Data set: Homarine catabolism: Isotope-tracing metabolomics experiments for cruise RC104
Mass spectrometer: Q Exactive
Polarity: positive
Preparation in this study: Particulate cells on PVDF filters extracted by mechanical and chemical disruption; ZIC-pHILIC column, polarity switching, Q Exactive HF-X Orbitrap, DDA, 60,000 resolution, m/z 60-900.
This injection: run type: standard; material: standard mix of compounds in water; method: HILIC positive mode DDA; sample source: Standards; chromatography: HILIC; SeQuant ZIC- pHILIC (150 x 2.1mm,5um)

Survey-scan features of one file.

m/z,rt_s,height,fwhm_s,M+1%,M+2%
211.9963,489,7.7e3,8,-,-
228.9603,490,1.4e4,19,-,-
314.1457,490,1.2e4,22,-,-
226.1800,490,8.9e3,67,-,-
269.9741,490,8.8e3,26,-,-
245.9719,490,8.1e3,10,-,-
79.0423,490,6.8e3,14,-,-
77.0392,490,6.5e3,8,-,-
132.1496,490,6.1e3,10,-,-
247.0059,491,1.4e4,17,-,-
140.0818,491,9.1e3,8,-,-
190.0019,491,7.5e3,8,-,-
367.2073,493,7.9e3,15,-,-
521.3582,493,6.6e3,10,-,-
229.9943,494,2.4e4,27,-,-
266.0334,494,1.8e4,11,-,-
95.0495,494,1.7e4,10,-,-
223.0964,494,9.8e3,20,-,-
244.2633,494,8.1e3,10,-,-
193.1336,494,8.0e3,31,-,-
352.2592,494,6.3e3,25,-,-
213.0942,496,1.4e4,14,-,-
158.0964,496,6.5e3,14,-,-
148.0967,496,5.8e3,21,-,-
317.1034,497,2.3e4,39,-,-
165.0639,497,1.5e4,19,-,-
119.0397,497,6.6e3,25,-,-
251.2228,497,6.4e3,25,-,-
341.1803,498,1.4e4,30,-,-
141.0658,498,9.2e3,22,-,-
111.0668,498,6.9e3,28,-,-
182.1175,498,6.0e3,7,-,-
95.5459,498,6.0e3,7,-,-
159.1684,500,6.7e3,6,-,-
151.0116,500,6.0e3,17,-,-
332.0740,501,1.8e4,28,-,-
291.0687,501,8.9e3,13,-,-
320.1145,501,8.4e3,18,-,-
137.1073,501,8.2e3,28,-,-
355.1708,501,8.2e3,24,-,-
356.0800,503,1.6e4,24,-,-
122.9697,503,1.0e4,18,-,-
187.9448,503,9.7e3,61,-,-
109.0287,503,9.1e3,58,-,-
443.1496,503,8.4e3,16,-,-
225.0293,503,8.2e3,25,-,-
106.9719,503,7.6e3,18,-,-
82.0657,503,7.1e3,12,-,-
172.1524,503,5.9e3,15,-,-
354.0558,503,5.7e3,8,-,-
95.0495,504,1.7e4,17,-,-
398.1404,504,1.2e4,19,-,-
536.1652,504,7.5e3,26,-,-
151.0964,504,6.1e3,15,-,-
378.0619,505,1.4e4,21,-,-
202.9215,505,1.4e4,16,-,-
97.0288,507,1.1e4,48,-,-
135.1016,507,8.6e3,83,-,-
221.9868,507,7.5e3,15,-,-
140.0818,507,6.7e3,22,-,-
165.0304,507,6.1e3,12,-,-
232.9630,508,9.6e3,59,-,-
82.5377,508,9.5e3,15,-,-
90.1112,508,7.1e3,10,-,-
274.0568,509,1.9e4,56,-,-
83.0211,509,9.0e3,38,-,-
537.2037,509,7.6e3,8,-,-
220.1292,509,7.0e3,15,-,-
87.0558,509,6.8e3,27,-,-
340.0287,509,6.2e3,18,-,-
175.0713,509,6.0e3,8,-,-
215.2228,509,5.7e3,10,-,-
125.0446,511,1.8e4,40,-,-
229.1990,511,7.6e3,18,-,-
160.1808,511,7.6e3,47,-,-
291.0684,511,6.2e3,13,-,-
213.0942,512,1.1e4,21,-,-
244.2633,514,7.3e3,7,-,-
142.1226,514,7.2e3,25,-,-
182.1176,514,6.5e3,11,-,-
154.9477,514,6.0e3,10,-,-
165.0639,515,1.8e4,15,-,-
241.0930,515,7.7e3,10,-,-
98.0605,516,2.1e4,75,-,-
332.1925,516,1.9e4,14,-,-
306.0544,516,1.9e4,17,-,-
289.1504,516,1.1e4,21,-,-
110.0603,516,9.2e3,48,-,-
371.3265,516,8.6e3,60,-,-
97.0846,516,8.2e3,19,-,-
84.0450,518,1.7e4,43,-,-
509.1601,518,1.4e4,14,-,-
260.0530,518,1.3e4,30,-,-
455.1803,518,1.2e4,14,-,-
387.0608,518,7.7e3,10,-,-
111.7450,518,6.9e3,11,-,-
347.0810,519,2.5e4,18,-,-
346.0469,519,2.1e4,21,-,-
307.0884,519,1.8e4,18,-,-
465.1826,519,1.5e4,13,-,-
234.1448,519,8.6e3,13,-,-
200.1216,519,7.9e3,13,-,-
323.0660,519,7.7e3,13,-,-
322.0321,519,7.7e3,14,-,-
329.0567,519,7.1e3,7,-,-
412.0185,519,6.7e3,18,-,-
355.1357,519,6.1e3,17,-,-
112.3578,519,5.7e3,10,-,-
189.0869,521,2.6e4,17,-,-
179.0539,521,7.1e3,14,-,-
163.0753,521,6.6e3,10,-,-
132.0557,521,6.2e3,14,-,-
172.1098,521,5.7e3,16,-,-
130.0499,522,1.8e4,17,-,-
280.1501,522,1.3e4,63,-,-
284.0589,522,1.2e4,44,-,-
453.0584,522,8.6e3,16,-,-
272.1425,522,8.0e3,22,-,-
275.1751,522,6.9e3,9,-,-
157.1699,522,6.7e3,20,-,-
165.0638,524,1.3e4,7,-,-
206.0775,524,1.1e4,34,-,-
165.0304,524,9.4e3,45,-,-
95.0860,524,7.7e3,8,-,-
125.0445,525,1.8e4,7,-,-
111.9883,525,1.3e4,8,-,-
83.0210,525,1.1e4,8,-,-
83.1005,525,9.7e3,8,-,-
157.0971,525,9.2e3,34,-,-
708.5114,525,8.0e3,36,-,-
132.1496,525,7.5e3,9,-,-
84.0813,525,6.4e3,22,-,-
95.0495,526,1.5e4,9,-,-
278.9948,526,1.1e4,36,-,-
190.0498,526,9.2e3,12,-,-
168.9459,526,6.9e3,36,-,-
165.0640,528,1.8e4,9,-,-
213.0943,528,1.6e4,8,-,-
213.1094,528,1.5e4,19,-,-
184.0455,528,1.3e4,37,-,-
224.1013,528,9.0e3,23,-,-
115.0595,528,8.9e3,19,-,-
313.1432,528,8.5e3,44,-,-
431.0633,528,8.1e3,9,-,-
265.0494,528,7.9e3,35,-,-
228.2321,528,7.5e3,34,-,-
242.2226,528,7.3e3,13,-,-
159.1685,528,6.0e3,9,-,-
143.0551,528,5.7e3,8,-,-
225.0719,529,1.3e4,41,-,-
325.0858,529,1.1e4,30,-,-
134.0462,529,1.0e4,16,-,-
206.0909,529,9.0e3,31,-,-
144.1019,529,8.6e3,47,-,-
128.0456,529,8.0e3,16,-,-
260.9120,529,6.7e3,8,-,-
175.0357,529,6.5e3,9,-,-
140.0668,529,6.1e3,15,-,-
140.0706,529,5.8e3,16,-,-
151.5734,530,1.2e4,12,-,-
152.5419,530,1.1e4,9,-,-
223.0965,530,9.8e3,53,-,-
259.0081,530,6.5e3,19,-,-
303.1059,531,7.2e3,9,-,-
272.0565,531,7.2e3,8,-,-
128.1183,531,6.7e3,23,-,-
98.9951,531,6.1e3,12,-,-
95.0495,533,2.2e4,7,-,-
198.1116,533,1.8e4,16,-,-
255.0449,533,1.8e4,17,-,-
196.0206,533,1.5e4,16,-,-
254.0110,533,1.4e4,9,-,-
215.0890,533,1.3e4,41,-,-
213.0944,533,1.2e4,41,-,-
221.9868,533,9.2e3,30,-,-
226.0159,533,7.0e3,20,-,-
291.0684,533,6.6e3,23,-,-
208.0930,533,5.9e3,27,-,-
152.1547,534,2.1e4,14,-,-
198.0087,534,9.7e3,36,-,-
225.1456,534,7.6e3,9,-,-
173.1284,534,7.0e3,14,-,-
136.9498,534,6.1e3,6,-,-
206.0275,536,1.2e4,45,-,-
101.9846,536,8.0e3,10,-,-
172.1524,536,7.6e3,9,-,-
148.0967,537,7.7e3,22,-,-
168.0254,538,2.1e4,59,-,-
97.0288,538,7.5e3,26,-,-
170.1287,538,7.1e3,31,-,-
228.2322,538,5.9e3,5,-,-
209.0519,540,2.3e4,63,-,-
188.9415,540,1.1e4,40,-,-
154.0862,540,6.4e3,15,-,-
106.9719,540,6.1e3,11,-,-
199.1804,541,8.4e3,54,-,-
178.9627,541,8.4e3,25,-,-
269.9738,541,7.3e3,8,-,-
199.1692,541,7.2e3,7,-,-
164.0336,541,7.1e3,22,-,-
246.9319,541,6.3e3,12,-,-
112.0620,542,1.9e4,16,-,-
144.1383,542,1.3e4,96,-,-
206.0250,542,1.2e4,62,-,-
358.2010,542,8.6e3,19,-,-
87.0558,542,6.7e3,15,-,-
128.0707,542,6.7e3,25,-,-
304.9367,542,6.6e3,15,-,-
115.9643,542,6.1e3,15,-,-
95.0495,544,2.3e4,11,-,-
207.0590,544,2.1e4,53,-,-
154.9477,544,9.4e3,34,-,-
220.9900,544,7.9e3,30,-,-
163.0753,544,6.4e3,9,-,-
171.9593,544,6.4e3,7,-,-
226.9364,545,1.1e4,75,-,-
266.0834,545,7.1e3,28,-,-
288.9241,546,8.6e3,26,-,-
195.1209,546,7.8e3,62,-,-
272.1425,546,7.1e3,11,-,-
233.9804,546,7.0e3,7,-,-
215.0891,548,1.4e4,29,-,-
77.0392,548,9.0e3,10,-,-
101.0794,548,7.4e3,9,-,-
122.9698,549,1.3e4,16,-,-
215.0816,549,1.1e4,23,-,-
303.9588,549,1.1e4,35,-,-
237.0008,549,9.9e3,44,-,-
317.0778,549,9.8e3,33,-,-
302.9248,549,6.9e3,13,-,-
334.0894,549,6.5e3,15,-,-
346.9497,549,6.3e3,18,-,-
143.0301,551,7.4e3,15,-,-
109.1015,551,6.4e3,23,-,-
172.1525,552,7.4e3,11,-,-
90.1112,552,6.4e3,14,-,-
165.0638,553,1.8e4,8,-,-
269.9738,553,6.8e3,10,-,-
307.9637,553,6.8e3,5,-,-
140.0168,553,6.6e3,10,-,-
241.9915,554,1.4e4,15,-,-
186.1852,554,7.8e3,48,-,-
182.1652,554,6.7e3,25,-,-
301.0160,556,1.8e4,15,-,-
302.0504,556,1.6e4,21,-,-
370.0557,556,1.4e4,16,-,-
139.9878,556,9.2e3,58,-,-
323.0190,556,8.5e3,7,-,-
114.0664,556,7.1e3,10,-,-
250.0508,556,6.5e3,17,-,-
203.0335,557,1.7e4,17,-,-
115.0593,557,1.1e4,40,-,-
390.0299,557,1.1e4,11,-,-
141.0138,557,7.7e3,15,-,-
89.0602,557,7.3e3,8,-,-
113.0712,557,6.6e3,23,-,-
342.0637,557,6.2e3,7,-,-
157.0641,559,2.6e4,15,-,-
141.0369,559,1.5e4,13,-,-
246.0577,559,1.4e4,15,-,-
198.0091,559,1.1e4,27,-,-
259.0035,559,1.0e4,8,-,-
201.9994,559,1.0e4,14,-,-
198.0906,559,8.6e3,10,-,-
177.9934,559,8.6e3,11,-,-
221.0440,559,8.1e3,11,-,-
171.9594,559,7.8e3,7,-,-
110.0604,559,5.9e3,22,-,-
299.9848,560,1.9e4,18,-,-
260.0375,560,1.9e4,15,-,-
220.0124,560,1.3e4,18,-,-
198.1236,560,1.2e4,29,-,-
318.0280,560,9.0e3,12,-,-
141.0354,560,8.1e3,15,-,-
95.5460,560,7.3e3,17,-,-
141.0658,562,1.6e4,15,-,-
277.0164,562,1.5e4,10,-,-
339.9981,562,1.2e4,8,-,-
263.0364,562,1.1e4,15,-,-
236.0738,562,8.7e3,22,-,-
147.9836,562,8.4e3,48,-,-
271.0079,562,6.7e3,26,-,-
241.9946,563,1.8e4,15,-,-
260.0049,563,1.7e4,18,-,-
245.0607,563,1.1e4,14,-,-
359.0425,563,8.8e3,10,-,-
148.0967,563,8.7e3,8,-,-
272.1426,563,8.4e3,23,-,-
132.1496,563,7.8e3,29,-,-
117.1024,563,6.8e3,16,-,-
163.0753,563,5.7e3,14,-,-
240.9602,564,2.1e4,15,-,-
226.1036,564,1.3e4,14,-,-
154.0862,564,7.2e3,7,-,-
154.1338,564,6.9e3,18,-,-
95.0860,564,5.9e3,11,-,-
145.6623,566,1.4e4,33,-,-
146.1497,566,1.1e4,19,-,-
146.0847,566,1.1e4,29,-,-
86.0970,567,2.5e4,44,-,-
146.5747,567,1.4e4,18,-,-
101.9846,567,8.7e3,25,-,-
101.0795,567,7.3e3,29,-,-
374.1021,569,1.5e4,19,-,-
438.0972,569,9.5e3,19,-,-
114.1046,569,9.3e3,85,-,-
142.1226,569,9.0e3,58,-,-
164.0336,569,8.7e3,11,-,-
158.1539,569,8.6e3,46,-,-
118.1228,569,8.5e3,21,-,-
93.0219,569,8.1e3,37,-,-
184.1445,569,7.3e3,44,-,-
146.2112,570,2.1e4,10,-,-
249.1232,570,1.1e4,14,-,-
372.1988,570,9.8e3,14,-,-
99.0921,570,8.3e3,14,-,-
206.1022,570,7.1e3,11,-,-
146.2100,571,2.5e4,14,-,-
339.0926,571,2.0e4,9,-,-
232.0968,571,2.0e4,18,-,-
379.0725,571,1.5e4,15,-,-
292.1652,571,1.4e4,18,-,-
360.1221,571,1.3e4,15,-,-
213.0941,571,1.1e4,9,-,-
195.1208,571,9.9e3,17,-,-
358.2011,571,9.4e3,31,-,-
83.0861,571,9.2e3,13,-,-
83.1008,571,8.1e3,5,-,-
123.1123,571,7.1e3,5,-,-
103.0546,572,1.6e4,16,-,-
278.1021,572,1.5e4,19,-,-
198.0089,572,1.4e4,20,-,-
215.0889,572,1.2e4,11,-,-
174.0387,572,1.0e4,6,-,-
186.0913,572,9.8e3,12,-,-
304.2480,572,7.3e3,29,-,-
115.9643,572,7.2e3,21,-,-
113.0458,572,6.8e3,12,-,-
250.1073,574,2.4e4,15,-,-
95.0496,574,2.1e4,30,-,-
270.1481,574,1.9e4,59,-,-
110.0352,574,1.9e4,19,-,-
328.0626,574,1.2e4,19,-,-
122.9696,574,1.1e4,23,-,-
359.1269,574,1.0e4,8,-,-
165.0304,574,9.1e3,11,-,-
192.1747,574,8.5e3,11,-,-
103.0507,574,7.8e3,54,-,-
144.1018,574,7.5e3,30,-,-
101.0256,574,7.2e3,36,-,-
90.1112,574,6.7e3,9,-,-
387.0871,575,2.3e4,20,-,-
153.0407,575,2.2e4,19,-,-
180.1090,575,2.1e4,61,-,-
223.0964,575,1.1e4,21,-,-
222.1123,575,1.1e4,48,-,-
226.1801,575,1.1e4,26,-,-
140.0159,575,9.8e3,16,-,-
118.0351,575,8.8e3,56,-,-
137.1073,575,8.4e3,60,-,-
355.3679,575,6.8e3,9,-,-
127.0867,576,1.3e4,44,-,-
206.0251,576,1.2e4,29,-,-
288.9240,576,9.3e3,13,-,-
265.0493,576,8.9e3,29,-,-
404.0986,578,1.0e4,9,-,-
184.0567,578,7.8e3,13,-,-
278.9950,578,7.2e3,13,-,-
199.1692,578,7.1e3,11,-,-
236.9532,579,1.9e4,15,-,-
256.1655,579,7.8e3,15,-,-
97.0846,581,8.4e3,58,-,-
239.1423,581,7.6e3,38,-,-
398.9674,581,6.6e3,7,-,-
198.0170,582,6.8e3,14,-,-
102.0223,583,1.2e4,74,-,-
83.0211,583,8.5e3,12,-,-
198.0091,584,1.9e4,32,-,-
171.9593,584,1.1e4,24,-,-
128.1183,584,1.1e4,24,-,-
181.0477,584,9.1e3,33,-,-
196.0804,584,8.5e3,7,-,-
226.9364,584,8.2e3,17,-,-
245.0953,584,7.6e3,23,-,-
182.0340,586,1.5e4,34,-,-
305.9562,586,1.0e4,13,-,-
438.9973,586,1.0e4,15,-,-
523.8957,586,9.8e3,15,-,-
226.0158,586,8.8e3,12,-,-
154.0862,586,7.1e3,9,-,-
217.1068,586,6.9e3,7,-,-
162.9290,587,1.9e4,31,-,-
289.9581,587,1.3e4,24,-,-
352.2591,587,1.1e4,33,-,-
84.0813,587,1.0e4,12,-,-
188.9415,587,8.6e3,6,-,-
311.9660,588,1.4e4,29,-,-
109.0763,588,9.7e3,42,-,-
157.1699,588,8.1e3,21,-,-
132.1289,589,1.8e4,9,-,-
